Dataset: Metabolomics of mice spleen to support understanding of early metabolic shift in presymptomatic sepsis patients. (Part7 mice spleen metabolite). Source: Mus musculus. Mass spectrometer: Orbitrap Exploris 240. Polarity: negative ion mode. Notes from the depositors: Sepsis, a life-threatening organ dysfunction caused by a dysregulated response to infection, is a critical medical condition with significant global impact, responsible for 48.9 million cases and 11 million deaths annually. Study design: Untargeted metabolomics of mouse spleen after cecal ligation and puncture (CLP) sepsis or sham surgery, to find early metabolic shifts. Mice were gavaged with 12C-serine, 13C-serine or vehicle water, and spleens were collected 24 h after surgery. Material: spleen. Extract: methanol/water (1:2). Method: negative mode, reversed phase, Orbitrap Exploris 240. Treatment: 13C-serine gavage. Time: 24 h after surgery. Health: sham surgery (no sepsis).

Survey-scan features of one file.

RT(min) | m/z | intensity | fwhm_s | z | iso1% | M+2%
1.27 | 385.146 | 1.4e5 | 3 | - | - | -
1.27 | 71.014 | 1.3e5 | 6 | - | - | -
1.27 | 185.057 | 9.1e4 | 3 | - | - | -
1.27 | 256.050 | 7.6e4 | 5 | - | - | -
1.29 | 308.099 | 3.8e5 | 4 | 1 | 12 | -
1.29 | 155.874 | 2.6e5 | 4 | - | - | -
1.29 | 157.872 | 1.8e5 | 4 | - | - | -
1.30 | 272.054 | 3.7e5 | 3 | 1 | 11 | 38
1.30 | 303.921 | 2.8e5 | 3 | - | - | -
1.30 | 267.944 | 2.5e5 | 3 | - | - | -
1.30 | 305.918 | 1.8e5 | 3 | - | - | -
1.30 | 350.070 | 1.6e5 | 3 | - | - | -
1.30 | 236.078 | 1.4e5 | 3 | - | - | -
1.30 | 234.056 | 1.1e5 | 3 | - | - | -
1.30 | 244.877 | 8.7e4 | 3 | - | - | -
1.30 | 269.942 | 7.0e4 | 3 | - | - | -
1.30 | 277.973 | 6.3e4 | 3 | - | - | -
1.31 | 160.842 | 5.7e5 | 3 | - | - | -
1.31 | 162.839 | 5.5e5 | 3 | - | - | -
1.31 | 207.045 | 2.2e5 | 3 | - | - | -
1.31 | 333.932 | 2.0e5 | 3 | - | - | -
1.31 | 164.836 | 1.8e5 | 3 | - | - | -
1.31 | 293.013 | 1.6e5 | 3 | - | - | -
1.31 | 161.009 | 1.5e5 | 3 | - | - | -
1.31 | 335.929 | 1.3e5 | 3 | - | - | -
1.31 | 125.873 | 1.3e5 | 4 | - | - | -
1.31 | 214.997 | 1.2e5 | 3 | - | - | -
1.31 | 197.808 | 9.6e4 | 3 | - | - | -
1.31 | 164.039 | 9.6e4 | 3 | - | - | -
1.31 | 217.866 | 9.6e4 | 3 | - | - | -
1.31 | 297.955 | 8.3e4 | 3 | - | - | -
1.31 | 195.811 | 7.2e4 | 3 | - | - | -
1.31 | 207.837 | 7.1e4 | 3 | - | - | -
1.31 | 127.870 | 6.9e4 | 11 | - | - | -
1.31 | 116.035 | 6.2e4 | 8 | - | - | -
1.32 | 242.078 | 2.6e5 | 3 | - | - | -
1.32 | 275.908 | 1.8e5 | 5 | - | - | -
1.32 | 237.934 | 1.2e5 | 3 | - | - | -
1.32 | 149.046 | 8.8e4 | 7 | - | - | -
1.32 | 247.963 | 8.0e4 | 2 | - | - | -
1.32 | 82.954 | 7.3e4 | 3 | - | - | -
1.32 | 252.066 | 6.8e4 | 3 | - | - | -
1.32 | 426.173 | 6.3e4 | 4 | - | - | -
1.33 | 257.072 | 3.2e5 | 3 | 1 | 12 | 10
1.33 | 395.096 | 1.6e5 | 3 | - | - | -
1.33 | 269.927 | 1.2e5 | 3 | - | - | -
1.33 | 198.089 | 7.3e4 | 3 | - | - | -
1.33 | 195.045 | 6.7e4 | 3 | - | - | -
1.34 | 396.163 | 4.9e5 | 3 | - | - | -
1.34 | 110.985 | 4.8e5 | 3 | - | - | -
1.34 | 366.152 | 2.8e5 | 3 | 1 | 17 | -
1.34 | 422.107 | 2.6e5 | 3 | - | - | -
1.34 | 220.083 | 2.1e5 | 4 | 1 | 12 | -
1.34 | 266.088 | 1.6e5 | 4 | - | - | -
1.34 | 414.013 | 1.5e5 | 3 | - | - | -
1.34 | 377.049 | 1.4e5 | 3 | - | - | -
1.34 | 299.937 | 1.3e5 | 3 | - | - | -
1.34 | 437.189 | 1.3e5 | 3 | - | - | -
1.34 | 384.003 | 1.2e5 | 2 | - | - | -
1.34 | 263.961 | 1.1e5 | 4 | - | - | -
1.34 | 284.947 | 1.1e5 | 2 | - | - | -
1.34 | 279.945 | 1.1e5 | 3 | - | - | -
1.34 | 274.919 | 9.7e4 | 3 | - | - | -
1.34 | 345.864 | 8.8e4 | 3 | - | - | -
1.34 | 455.040 | 8.0e4 | 2 | - | - | -
1.34 | 271.924 | 7.7e4 | 3 | - | - | -
1.34 | 347.861 | 7.6e4 | 3 | - | - | -
1.34 | 152.996 | 7.4e4 | 3 | - | - | -
1.34 | 423.963 | 7.2e4 | 2 | - | - | -
1.34 | 254.986 | 6.6e4 | 4 | - | - | -
1.34 | 365.085 | 6.5e4 | 3 | - | - | -
1.34 | 102.934 | 6.1e4 | 20 | - | - | -
1.35 | 152.002 | 4.8e5 | 3 | - | - | -
1.35 | 309.887 | 4.2e5 | 3 | - | - | -
1.35 | 273.911 | 4.0e5 | 5 | - | - | -
1.35 | 311.884 | 2.6e5 | 3 | - | - | -
1.35 | 110.976 | 8.6e4 | 3 | - | - | -
1.35 | 283.939 | 7.8e4 | 5 | - | - | -
1.35 | 301.935 | 6.8e4 | 4 | - | - | -
1.36 | 262.105 | 5.3e5 | 3 | 1 | 13 | 12
1.36 | 274.152 | 3.5e5 | 3 | 1 | 9 | -
1.36 | 157.037 | 1.4e5 | 2 | - | - | -
1.37 | 202.084 | 5.5e5 | 3 | - | - | -
1.37 | 288.132 | 3.6e5 | 3 | - | - | -
1.37 | 225.897 | 2.3e5 | 10 | - | - | -
1.37 | 270.121 | 1.9e5 | 3 | - | - | -
1.37 | 135.902 | 1.9e5 | 10 | - | - | -
1.37 | 289.116 | 1.9e5 | 3 | - | - | -
1.37 | 274.070 | 1.4e5 | 3 | - | - | -
1.37 | 215.905 | 1.1e5 | 3 | - | - | -
1.37 | 316.025 | 1.0e5 | 6 | - | - | -
1.37 | 179.928 | 9.6e4 | 3 | - | - | -
1.37 | 238.093 | 8.5e4 | 3 | - | - | -
1.37 | 217.902 | 8.0e4 | 3 | - | - | -
1.37 | 189.957 | 7.4e4 | 3 | - | - | -
1.37 | 137.899 | 6.7e4 | 10 | - | - | -
1.37 | 352.086 | 6.0e4 | 3 | - | - | -
1.38 | 132.868 | 4.4e5 | 9 | - | - | -
1.38 | 313.953 | 3.7e5 | 3 | - | - | -
1.38 | 134.865 | 3.4e5 | 9 | - | - | -
1.38 | 215.160 | 3.3e5 | 3 | 1 | 10 | -
1.38 | 315.950 | 2.4e5 | 3 | - | - | -
1.38 | 116.929 | 1.7e5 | 10 | - | - | -
1.38 | 152.120 | 1.7e5 | 3 | - | - | -
1.38 | 136.863 | 1.5e5 | 9 | - | - | -
1.38 | 323.982 | 1.3e5 | 3 | - | - | -
1.38 | 410.178 | 9.3e4 | 3 | - | - | -
1.38 | 334.011 | 8.6e4 | 3 | - | - | -
1.38 | 126.881 | 6.8e4 | 5 | - | - | -
1.38 | 278.984 | 6.5e4 | 2 | - | - | -
1.38 | 183.848 | 6.2e4 | 5 | - | - | -
1.38 | 219.846 | 6.1e4 | 6 | - | - | -
1.40 | 105.019 | 5.6e5 | 3 | 1 | 5 | -
1.40 | 206.104 | 3.1e5 | 3 | - | - | -
1.40 | 146.082 | 1.7e5 | 3 | - | - | -
1.40 | 339.838 | 1.1e5 | 10 | 1 | 16 | 40
1.40 | 229.884 | 6.4e4 | 3 | - | - | -
1.41 | 215.067 | 4.0e5 | 3 | 1 | 8 | -
1.41 | 263.002 | 1.1e5 | 3 | - | - | -
1.41 | 184.986 | 1.0e5 | 3 | - | - | -
1.41 | 314.993 | 6.0e4 | 3 | - | - | -
1.42 | 259.023 | 1.6e5 | 4 | - | - | -
1.42 | 348.859 | 1.4e5 | 10 | - | - | -
1.43 | 111.020 | 2.8e5 | 2 | - | - | -
1.43 | 225.055 | 2.7e5 | 3 | - | - | -
1.43 | 131.046 | 1.9e5 | 3 | - | - | -
1.43 | 343.995 | 1.8e5 | 5 | 1 | 13 | -
1.43 | 321.966 | 9.2e4 | 3 | - | - | -
1.43 | 303.095 | 7.7e4 | 3 | - | - | -
1.43 | 285.084 | 7.0e4 | 4 | - | - | -
1.43 | 285.990 | 6.1e4 | 5 | - | - | -
1.44 | 243.062 | 1.5e5 | 3 | - | - | -
1.44 | 236.088 | 8.3e4 | 3 | - | - | -
1.45 | 389.168 | 3.9e5 | 3 | 1 | 16 | -
1.45 | 207.045 | 1.7e5 | 3 | - | - | -
1.45 | 304.000 | 1.7e5 | 4 | - | - | -
1.45 | 168.030 | 1.6e5 | 3 | - | - | -
1.45 | 416.065 | 9.8e4 | 2 | - | - | -
1.46 | 88.040 | 5.1e5 | 3 | - | - | -
1.46 | 351.105 | 2.7e5 | 3 | - | - | -
1.46 | 300.006 | 2.1e5 | 3 | - | - | -
1.46 | 333.094 | 1.8e5 | 3 | - | - | -
1.46 | 160.062 | 1.6e5 | 3 | - | - | -
1.46 | 371.042 | 1.1e5 | 3 | - | - | -
1.46 | 191.020 | 1.1e5 | 6 | - | - | -
1.46 | 408.051 | 1.0e5 | 3 | - | - | -
1.46 | 259.003 | 9.6e4 | 3 | - | - | -
1.47 | 328.037 | 4.3e5 | 3 | - | - | -
1.47 | 260.089 | 4.1e5 | 3 | - | - | -
1.47 | 442.116 | 3.3e5 | 3 | - | - | -
1.47 | 283.079 | 2.5e5 | 4 | 1 | 9 | -
1.47 | 220.083 | 2.5e5 | 3 | 1 | 15 | -
1.47 | 259.987 | 2.2e5 | 3 | - | - | -
1.47 | 373.058 | 2.2e5 | 3 | - | - | -
1.47 | 374.042 | 1.5e5 | 3 | - | - | -
1.47 | 214.989 | 1.4e5 | 3 | - | - | -
1.47 | 266.088 | 1.4e5 | 3 | - | - | -
1.47 | 119.035 | 1.2e5 | 4 | - | - | -
1.47 | 284.047 | 1.2e5 | 3 | - | - | -
1.47 | 363.029 | 1.1e5 | 3 | - | - | -
1.47 | 329.044 | 8.4e4 | 3 | - | - | -
1.47 | 300.990 | 7.4e4 | 3 | - | - | -
1.47 | 101.024 | 6.0e4 | 4 | - | - | -
1.48 | 417.917 | 2.2e5 | 4 | 1 | 18 | -
1.48 | 87.009 | 1.7e5 | 3 | - | - | -
1.48 | 267.994 | 1.4e5 | 3 | - | - | -
1.48 | 308.099 | 1.4e5 | 3 | - | - | -
1.48 | 283.943 | 1.2e5 | 5 | - | - | -
1.48 | 293.972 | 1.1e5 | 3 | - | - | -
1.48 | 249.957 | 9.0e4 | 3 | - | - | -
1.48 | 388.057 | 8.7e4 | 3 | - | - | -
1.48 | 239.929 | 8.7e4 | 3 | - | - | -
1.48 | 241.926 | 6.6e4 | 3 | - | - | -
1.50 | 160.842 | 3.0e5 | 4 | - | - | -
1.50 | 116.929 | 1.8e5 | 3 | - | - | -
1.50 | 187.120 | 1.2e5 | 2 | - | - | -
1.50 | 157.872 | 1.2e5 | 4 | - | - | -
1.50 | 164.836 | 9.9e4 | 4 | - | - | -
1.50 | 285.940 | 9.2e4 | 5 | - | - | -
1.50 | 308.971 | 7.9e4 | 4 | - | - | -
1.50 | 565.049 | 7.6e4 | 4 | 1 | 28 | -
1.51 | 162.839 | 3.1e5 | 4 | - | - | -
1.51 | 155.874 | 2.0e5 | 4 | - | - | -
1.51 | 344.947 | 1.8e5 | 3 | - | - | -
1.51 | 273.911 | 1.8e5 | 3 | - | - | -
1.51 | 237.934 | 1.4e5 | 3 | - | - | -
1.51 | 346.944 | 1.0e5 | 3 | - | - | -
1.51 | 354.976 | 9.6e4 | 3 | - | - | -
1.51 | 134.988 | 8.2e4 | 5 | - | - | -
1.51 | 183.848 | 7.3e4 | 3 | - | - | -
1.51 | 319.000 | 6.8e4 | 4 | - | - | -
1.51 | 126.881 | 6.8e4 | 4 | - | - | -
1.51 | 170.871 | 6.5e4 | 3 | - | - | -
1.51 | 170.833 | 6.2e4 | 3 | - | - | -
1.51 | 256.955 | 6.1e4 | 3 | - | - | -
1.51 | 180.900 | 6.0e4 | 3 | - | - | -
1.52 | 127.870 | 5.6e5 | 2 | - | - | -
1.52 | 207.931 | 4.6e5 | 5 | - | - | -
1.52 | 227.894 | 3.9e5 | 2 | - | - | -
1.52 | 207.837 | 3.8e5 | 2 | - | - | -
